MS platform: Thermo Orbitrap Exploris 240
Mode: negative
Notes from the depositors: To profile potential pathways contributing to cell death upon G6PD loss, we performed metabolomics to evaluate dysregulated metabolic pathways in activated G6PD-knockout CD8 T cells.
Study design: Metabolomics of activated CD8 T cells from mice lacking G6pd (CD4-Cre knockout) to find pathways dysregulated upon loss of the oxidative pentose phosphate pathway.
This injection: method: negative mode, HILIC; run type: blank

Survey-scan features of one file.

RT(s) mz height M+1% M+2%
376 126.905 1.8e5 - -
380 94.981 6.2e5 - -
380 112.986 4.0e5 - -
383 122.968 2.9e5 - -
383 199.170 2.3e5 - -
383 89.024 2.1e5 - -
385 188.939 6.0e5 - -
387 121.030 1.8e5 - -
390 122.968 2.8e5 - -
395 112.986 4.3e5 1 -
395 89.024 2.2e5 - -
397 122.968 2.8e5 - -
397 199.170 2.7e5 11 -
398 293.176 1.6e5 13 -
402 171.139 1.8e5 - -
402 119.017 1.2e5 - -
403 155.002 1.4e5 - -
408 126.905 2.0e5 - -
412 121.030 4.1e5 - -
413 94.981 6.1e5 - -
415 121.030 3.7e5 6 -
415 89.024 2.1e5 - -
419 115.076 4.9e5 4 -
419 265.075 3.0e5 7 2
419 171.103 1.4e5 7 -
420 242.176 5.2e5 13 -
420 121.030 3.7e5 6 -
422 141.017 4.6e5 - -
422 341.281 3.3e5 18 -
422 100.986 2.6e5 - -
422 401.302 2.4e5 20 -
422 101.061 1.9e5 - -
425 228.932 3.6e5 - -
426 144.975 1.5e5 - -
428 112.986 3.2e5 - -
430 94.981 7.0e5 - -
430 99.006 2.7e5 - -
430 181.009 2.1e5 - -
433 94.981 6.6e5 - -
433 155.002 1.9e5 - -
